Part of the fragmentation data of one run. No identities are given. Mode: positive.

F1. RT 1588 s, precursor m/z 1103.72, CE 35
M/Z	I(rel)
1084.76	13
1083.70	16
1044.50	16
1043.44	30
892.58	13
667.36	9
666.31	32
665.30	100
648.37	8
647.30	22
607.43	7
536.21	7
486.22	9
485.44	11

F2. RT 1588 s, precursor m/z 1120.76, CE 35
M/Z	I(rel)
1102.53	100
1101.80	32
1085.88	11
1084.63	46
1044.42	43
1043.41	17
893.30	32
892.28	14
746.58	8
667.11	22
666.25	37
665.29	42
648.19	11
647.28	8

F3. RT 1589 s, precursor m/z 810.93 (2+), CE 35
M/Z	I(rel)
1222.68	7
1221.67	7
1165.69	12
1164.59	20
1065.67	8
793.34	6
788.70	8
787.85	11
737.56	22
736.65	100
722.73	17
681.13	13
680.12	61
666.17	21

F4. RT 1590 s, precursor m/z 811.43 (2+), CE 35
M/Z	I(rel)
1222.60	6
1221.57	8
1165.60	12
1164.63	22
1065.55	7
994.53	6
788.72	13
787.94	8
737.59	22
736.64	100
722.61	16
681.11	13
680.11	57
666.06	17

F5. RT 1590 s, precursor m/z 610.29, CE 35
M/Z	I(rel)
578.39	8
577.35	24
449.28	25
448.26	99
436.19	17
399.36	4
398.32	25
397.23	100
368.25	11
365.29	11
236.25	6
195.22	14

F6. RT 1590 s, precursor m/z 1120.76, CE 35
M/Z	I(rel)
1102.53	100
1101.49	18
1084.68	9
1044.56	35
914.29	4
893.52	14
892.51	12
876.39	5
875.50	8
834.79	4
667.32	7
666.42	33
665.40	43
647.32	4

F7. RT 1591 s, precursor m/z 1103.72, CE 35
M/Z	I(rel)
1084.69	13
1083.61	25
1045.47	8
1044.51	19
1043.52	31
892.51	12
667.44	8
666.38	39
665.37	100
648.44	9
647.41	20
607.43	9
486.34	12
485.33	11

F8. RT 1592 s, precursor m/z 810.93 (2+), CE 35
M/Z	I(rel)
1222.62	6
1221.60	11
1165.64	10
1164.64	23
1065.60	8
793.45	7
788.11	17
737.59	22
736.65	100
723.60	6
722.64	18
681.08	8
680.12	60
666.13	19

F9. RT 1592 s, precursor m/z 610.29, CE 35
M/Z	I(rel)
578.32	11
577.26	26
450.25	4
449.23	25
448.26	100
436.21	13
398.29	25
397.24	96
368.24	13
366.25	4
365.21	15
236.24	9
195.12	15

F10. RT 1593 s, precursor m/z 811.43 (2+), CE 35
M/Z	I(rel)
1222.72	6
1221.63	8
1165.59	9
1164.57	16
1065.52	7
793.60	9
788.14	18
737.58	19
736.63	100
728.11	6
722.67	16
680.55	29
679.83	29
666.15	16

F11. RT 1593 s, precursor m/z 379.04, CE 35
M/Z	I(rel)
312.04	29
311.08	14
310.02	100

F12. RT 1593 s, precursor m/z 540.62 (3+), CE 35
M/Z	I(rel)
737.62	18
736.63	100
680.04	8
525.87	4
510.24	5
509.54	7
497.81	6
491.47	14

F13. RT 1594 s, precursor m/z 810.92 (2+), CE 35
M/Z	I(rel)
1221.68	9
1165.59	11
1164.53	19
1066.56	6
1065.52	9
994.42	6
793.43	10
788.14	16
737.65	20
736.64	100
722.61	17
681.04	17
680.12	56
666.13	18

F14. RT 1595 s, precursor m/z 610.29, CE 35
M/Z	I(rel)
578.30	8
577.31	24
449.37	27
448.29	100
436.10	15
399.29	5
398.30	25
397.34	96
396.71	10
368.22	9
366.24	6
365.23	11
236.21	7
195.07	17

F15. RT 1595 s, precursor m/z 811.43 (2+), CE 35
M/Z	I(rel)
1222.71	6
1221.63	9
1165.62	12
1164.64	18
1065.49	10
793.57	6
788.13	17
737.59	19
736.66	100
727.91	5
722.62	20
681.11	8
680.08	61
666.13	16

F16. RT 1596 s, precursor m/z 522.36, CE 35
M/Z	I(rel)
505.45	14
504.39	47
185.08	5
184.08	100

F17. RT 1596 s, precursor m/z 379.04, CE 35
M/Z	I(rel)
312.04	29
311.12	15
310.01	100

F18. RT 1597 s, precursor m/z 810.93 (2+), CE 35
M/Z	I(rel)
1222.67	7
1221.64	8
1165.58	12
1164.57	19
1065.50	9
793.21	9
788.14	20
737.63	20
736.62	100
722.66	15
680.54	36
679.88	33
666.45	12
665.85	8

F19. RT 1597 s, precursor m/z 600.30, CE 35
M/Z	I(rel)
454.46	23
453.36	100
368.28	4
350.33	4

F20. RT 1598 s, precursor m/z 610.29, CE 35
M/Z	I(rel)
592.30	4
578.38	7
577.38	25
450.32	5
449.31	24
448.32	100
436.15	13
398.39	24
397.29	100
368.17	12
366.24	5
365.18	12
236.24	7
195.07	15

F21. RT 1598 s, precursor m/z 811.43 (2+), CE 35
M/Z	I(rel)
1222.63	10
1221.66	12
1165.61	17
1164.65	31
1065.51	12
793.66	12
788.13	24
737.11	100
736.38	87
722.68	24
681.09	15
680.11	90
666.65	19
665.87	14

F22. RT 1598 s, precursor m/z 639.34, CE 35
M/Z	I(rel)
622.33	9
621.48	74
620.82	11
607.38	8
603.38	100
585.31	59
573.39	19
567.44	17
501.19	11
495.42	14
477.32	61
459.40	44
441.52	9
267.24	9

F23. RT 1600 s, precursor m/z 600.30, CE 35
M/Z	I(rel)
454.35	24
453.30	100
350.27	4

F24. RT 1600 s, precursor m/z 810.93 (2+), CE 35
M/Z	I(rel)
1221.59	11
1165.64	19
1164.54	26
1066.63	11
1065.54	16
793.68	10
788.09	23
737.07	91
736.41	91
722.63	29
680.92	14
680.08	100
666.66	16
665.84	21

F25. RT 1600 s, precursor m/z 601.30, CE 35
M/Z	I(rel)
455.34	7
454.35	24
453.31	100

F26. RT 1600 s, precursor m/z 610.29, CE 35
M/Z	I(rel)
578.33	10
577.30	21
449.30	23
448.26	97
436.11	12
398.28	20
397.28	100
395.39	4
368.15	10
365.21	14
236.23	8
195.16	18

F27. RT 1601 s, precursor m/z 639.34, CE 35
M/Z	I(rel)
621.33	100
620.30	20
603.42	90
602.78	17
585.48	72
573.29	24
567.39	15
495.23	24
477.27	62
459.32	92
441.54	16
411.26	16
294.55	12
267.17	12

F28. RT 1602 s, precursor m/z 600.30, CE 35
M/Z	I(rel)
454.30	21
453.30	100
350.29	4

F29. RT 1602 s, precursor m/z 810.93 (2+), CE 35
M/Z	I(rel)
1222.67	5
1221.59	10
1165.63	11
1164.64	19
1065.54	9
793.69	7
792.93	6
788.15	14
737.55	20
736.66	100
722.65	14
681.08	17
680.07	66
666.13	21

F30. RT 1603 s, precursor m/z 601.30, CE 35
M/Z	I(rel)
455.36	9
454.28	25
453.29	100

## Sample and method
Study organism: Solanum melongena
Instrument: LTQ-FT (Thermo Fisher Scientific)
Run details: organism: Solanum melongena; tissue: flesh of fruit; cultivar: Senryounigou
Dataset: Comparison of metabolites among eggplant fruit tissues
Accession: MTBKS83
